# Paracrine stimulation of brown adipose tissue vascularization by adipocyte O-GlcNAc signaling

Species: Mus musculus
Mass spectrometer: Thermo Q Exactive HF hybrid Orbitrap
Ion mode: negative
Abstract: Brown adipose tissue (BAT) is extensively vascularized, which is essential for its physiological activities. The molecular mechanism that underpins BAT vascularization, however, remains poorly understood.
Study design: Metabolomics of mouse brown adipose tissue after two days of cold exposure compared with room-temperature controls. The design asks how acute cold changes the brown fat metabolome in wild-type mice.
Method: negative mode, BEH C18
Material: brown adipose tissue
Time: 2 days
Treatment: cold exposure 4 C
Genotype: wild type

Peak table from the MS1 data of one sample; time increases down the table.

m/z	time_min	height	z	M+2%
73.8089	9.36	9.8e4	-	-
337.1842	9.36	7.8e4	1	-
407.2912	9.36	6.9e4	-	-
74.0591	9.36	6.6e4	-	-
148.8244	9.36	5.7e4	-	-
353.1861	9.36	5.6e4	-	-
731.2656	9.36	4.2e4	-	-
358.2232	9.36	3.8e4	-	-
241.0119	9.36	3.6e4	-	-
499.1897	9.36	3.6e4	-	-
367.2299	9.36	3.5e4	-	-
293.8310	9.36	2.1e4	-	-
149.0756	9.36	1.4e4	-	-
105.0193	9.36	1.4e4	-	-
568.2684	9.37	2.3e5	-	-
766.3007	9.37	2.1e5	1	10
544.2672	9.37	2.1e5	1	-
382.6448	9.37	5.3e4	-	-
357.1893	9.37	4.6e4	-	-
643.4023	9.37	3.4e4	-	-
788.2819	9.37	2.7e4	-	-
881.5423	9.37	2.1e4	-	-
189.0769	9.37	1.6e4	-	-
236.1053	9.37	1.6e4	-	-
135.0453	9.37	1.5e4	-	-
81.2974	9.38	3.0e5	-	-
301.1659	9.38	2.0e5	1	-
621.4210	9.38	8.5e4	1	-
337.1424	9.38	6.6e4	-	-
524.2774	9.38	4.8e4	-	-
542.2493	9.38	4.4e4	-	-
566.2506	9.38	4.1e4	-	-
348.1703	9.38	4.0e4	-	-
476.2781	9.38	3.4e4	-	-
370.6450	9.38	2.7e4	-	-
208.2474	9.38	2.2e4	-	-
400.2505	9.38	2.2e4	-	-
171.0664	9.38	2.2e4	-	-
213.1860	9.38	2.0e4	-	-
302.1651	9.38	1.6e4	-	-
81.2977	9.39	3.0e5	-	-
673.3606	9.39	1.6e5	1	-
183.0101	9.39	1.3e5	-	-
742.2993	9.39	1.2e5	1	-
651.3767	9.39	1.1e5	1	-
555.2732	9.39	9.0e4	-	-
81.5483	9.39	6.2e4	-	-
325.5842	9.39	5.0e4	-	-
666.0604	9.39	3.2e4	1	-
328.1919	9.39	2.6e4	-	-
558.2842	9.39	2.5e4	-	-
741.3468	9.39	2.5e4	-	-
660.3166	9.39	2.2e4	-	-
343.9951	9.39	1.9e4	-	-
81.5491	9.39	1.7e4	-	-
377.1982	9.39	1.6e4	-	-
389.2544	9.39	1.5e4	-	-
197.0259	9.39	1.5e4	-	-
410.1618	9.40	2.4e5	1	-
461.1588	9.40	2.1e5	1	-
718.2994	9.40	1.8e5	1	-
383.1426	9.40	9.8e4	1	35
531.2719	9.40	9.6e4	1	-
324.7874	9.40	6.0e4	2	-
529.1456	9.40	5.8e4	-	-
833.4670	9.40	3.8e4	-	-
309.2439	9.40	3.6e4	-	-
358.6447	9.40	2.9e4	-	-
451.1299	9.40	2.8e4	-	-
361.1652	9.40	2.7e4	-	-
409.1456	9.40	2.3e4	-	-
136.0405	9.40	1.4e4	-	-
271.1912	9.40	1.3e4	-	-
81.2982	9.41	8.9e4	-	-
469.3319	9.41	5.0e4	-	-
740.2810	9.41	2.2e4	-	-
325.5792	9.41	2.0e4	-	-
134.8948	9.41	1.8e4	-	-
663.2925	9.41	1.6e4	-	-
283.2276	9.42	1.6e5	1	-
422.2910	9.42	1.4e5	1	-
366.2651	9.42	4.7e4	-	-
481.3282	9.42	3.6e4	-	-
455.2649	9.42	3.0e4	-	-
967.4655	9.42	3.0e4	-	-
237.1859	9.42	1.6e4	-	-
755.2672	9.43	9.0e4	-	-
96.5609	9.43	5.6e4	-	-
393.1950	9.43	2.6e4	-	-
341.1790	9.43	2.3e4	-	-
171.0776	9.43	1.8e4	-	-
117.0558	9.43	1.7e4	-	-
410.2369	9.44	2.6e5	1	-
538.3144	9.44	2.3e5	1	-
945.4851	9.44	1.4e5	1	19
155.0753	9.44	1.3e5	-	-
154.8264	9.44	1.1e5	-	-
620.3182	9.44	7.6e4	-	-
618.2466	9.44	6.9e4	-	-
620.3434	9.44	5.2e4	-	-
